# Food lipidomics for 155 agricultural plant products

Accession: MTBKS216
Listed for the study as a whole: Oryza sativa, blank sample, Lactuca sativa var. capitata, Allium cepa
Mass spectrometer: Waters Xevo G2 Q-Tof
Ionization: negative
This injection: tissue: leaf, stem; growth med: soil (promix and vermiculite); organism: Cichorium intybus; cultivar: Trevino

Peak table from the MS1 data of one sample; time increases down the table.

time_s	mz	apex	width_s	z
416	1467.948	2.0e2	1	-
416	883.670	2.3e2	3	-
416	884.650	2.1e2	4	-
417	769.438	4.0e2	2	-
417	842.606	2.9e2	3	-
417	517.468	1.5e2	1	-
417	158.976	7.0e2	22	-
417	130.044	1.9e2	1	-
417	691.448	1.6e2	4	-
417	1443.925	5.8e2	2	-
418	195.810	3.5e2	2	-
418	692.441	2.4e2	4	-
418	846.705	2.0e2	2	-
418	142.880	4.1e2	2	-
419	741.476	2.9e2	2	-
419	942.712	2.5e2	2	-
419	180.839	6.5e2	4	-
419	197.804	3.2e2	3	-
419	134.036	2.0e2	2	-
419	197.811	4.9e2	2	-
419	138.026	2.8e2	3	-
419	868.609	2.4e2	3	-
419	199.807	2.2e2	5	-
420	137.007	2.7e2	2	-
420	142.879	2.7e2	2	-
420	485.285	2.5e2	2	-
420	136.052	2.4e2	4	-
420	123.055	2.1e2	7	-
420	927.725	4.4e2	6	-
420	673.471	3.6e2	3	-
420	756.437	2.2e2	4	-
420	322.716	2.0e2	2	-
420	783.593	1.8e2	2	-
420	952.506	1.8e2	2	-
421	124.053	2.8e2	2	-
421	599.552	2.5e2	2	-
421	793.432	2.1e2	4	-
421	533.497	1.9e2	1	-
421	219.844	3.5e2	1	-
421	575.547	2.2e2	1	-
421	697.481	5.7e2	7	-
421	694.454	5.6e2	5	-
421	791.424	2.3e2	2	-
421	157.928	1.7e2	3	-
422	793.605	4.8e2	2	-
422	600.536	2.4e2	4	-
422	747.612	2.3e2	2	-
422	951.499	1.8e2	4	-
422	883.687	1.6e2	3	-
422	793.622	4.8e2	4	-
422	144.883	3.3e2	3	-
422	833.530	2.4e2	2	-
423	795.606	3.4e2	4	-
423	734.505	1.8e2	3	-
423	794.617	5.9e2	7	-
423	546.507	3.6e2	5	-
423	872.638	2.0e2	6	-
424	127.051	2.3e2	2	-
424	842.607	1.7e2	4	-
425	938.547	4.3e2	7	-
425	733.509	3.5e2	3	-
425	794.632	5.2e2	4	-
426	144.879	2.3e2	4	-
426	195.814	2.3e2	9	-
426	672.468	6.1e2	8	-
426	770.427	1.5e2	3	-
427	791.430	1.9e2	3	-
428	870.621	6.5e2	4	1
428	137.008	1.9e2	3	-
428	673.477	3.1e2	2	-
428	561.528	2.6e2	2	-
428	106.039	2.2e2	8	-
428	758.474	1.7e2	2	-
428	195.809	1.6e2	3	-
428	545.491	7.4e2	5	-
428	485.283	2.1e2	2	-
428	562.528	1.8e2	2	-
428	494.507	1.6e2	2	-
428	670.448	4.2e2	4	-
428	124.055	2.8e2	3	-
428	320.718	2.6e2	1	-
428	122.037	1.7e2	2	-
429	937.531	3.9e2	5	-
429	219.846	1.8e2	3	-
429	322.718	1.8e2	3	-
430	672.479	6.6e2	2	-
430	796.630	1.9e2	4	-
430	694.461	5.4e2	1	-
430	915.731	2.8e2	2	-
430	938.549	3.1e2	2	-
430	1444.916	2.1e2	1	-
430	698.496	1.9e2	2	-
430	195.811	4.7e2	3	-
430	1062.827	2.6e2	3	-
430	953.531	2.3e2	2	-
430	745.507	2.1e2	2	-
430	795.633	1.8e2	1	-
431	574.525	4.2e2	2	-
431	546.497	2.7e2	3	-
431	101.935	1.8e2	3	-
431	794.440	3.2e2	2	-
431	672.470	7.3e2	3	-
431	533.487	1.7e2	2	-
432	109.043	7.1e2	7	-
432	691.441	4.3e2	5	-
432	1468.909	1.9e2	2	-
432	694.451	5.7e2	3	-
432	545.501	6.8e2	3	-
432	320.726	4.3e2	1	-
432	670.453	3.9e2	3	-
432	144.883	3.3e2	3	-
432	221.841	1.5e2	2	-
432	846.736	1.5e2	2	-
433	197.813	2.7e2	4	-
433	698.486	2.5e2	6	-
433	142.879	1.7e2	2	-
433	322.720	1.6e2	2	-
433	1445.956	7.1e2	2	-
433	870.622	5.2e2	6	-
434	142.883	2.4e2	3	-
434	769.442	2.4e2	3	-
434	136.053	2.3e2	2	-
434	195.816	1.6e2	2	-
434	1446.952	5.3e2	4	-
434	673.484	3.4e2	2	-
434	1449.954	2.9e2	2	-
435	561.533	3.0e2	3	-
435	698.499	2.1e2	2	-
435	124.051	1.7e2	3	-
435	101.937	2.1e2	2	-
436	197.807	4.8e2	2	-
436	148.055	2.4e2	1	-
436	952.524	2.3e2	2	-
436	1445.946	6.3e2	3	-
436	937.518	4.3e2	3	-
436	1450.962	2.2e2	3	-
436	573.519	4.4e2	2	-
436	1444.930	3.4e2	5	-
436	694.468	2.9e2	2	-
436	1441.913	1.5e2	4	-
437	871.630	3.8e2	5	-
437	793.439	2.1e2	3	-
437	791.412	2.4e2	2	-
437	697.480	6.5e2	7	-
437	1449.982	4.4e2	3	-
437	159.979	2.9e2	4	-
438	691.429	3.4e2	2	-
438	195.809	2.6e2	3	-
438	110.038	1.6e2	1	-
438	734.466	2.9e2	1	-
438	670.460	2.9e2	4	-
438	546.492	2.4e2	2	-
438	846.739	2.0e2	2	-
438	587.539	3.7e2	3	-
439	533.532	6.2e2	2	-
439	574.544	2.5e2	2	-
439	1253.938	1.8e2	3	1
440	870.626	6.3e2	2	-
440	868.600	2.1e2	2	-
440	672.474	6.8e2	3	1
440	123.056	3.8e2	1	-
440	846.709	6.4e2	5	-
440	142.881	2.9e2	3	-
440	794.725	2.1e2	2	-
440	883.684	2.9e2	1	-
440	908.699	2.8e2	4	-
440	1469.934	1.6e2	2	-
441	197.813	3.5e2	1	-
441	121.039	1.7e2	1	-
441	802.552	1.5e2	2	-
441	871.631	2.7e2	2	-
441	833.518	2.4e2	2	-
441	937.514	4.6e2	1	-
441	1443.932	3.0e2	4	-
441	546.511	2.6e2	2	-
441	106.042	2.1e2	2	-
441	148.051	1.7e2	2	-
441	1448.980	7.0e2	4	1
441	508.517	6.0e2	3	-
441	891.700	5.2e2	2	1
441	847.702	3.6e2	3	-
441	699.494	2.5e2	4	-
441	182.840	1.6e2	3	-
442	734.463	3.0e2	1	-
442	909.699	2.3e2	2	-
442	694.453	6.4e2	6	-
442	881.703	2.2e2	3	-
442	124.055	1.5e2	4	-
442	868.612	1.9e2	2	1
442	846.725	5.8e2	2	-
442	870.612	4.9e2	3	-
442	941.752	2.3e2	3	-
442	107.023	2.0e2	3	-
442	546.499	1.7e2	2	-
442	791.426	1.5e2	4	-
443	769.449	2.6e2	5	-
443	670.459	3.0e2	4	-
443	127.050	1.7e2	2	-
443	197.804	6.1e2	3	-
443	1450.941	2.6e2	2	-
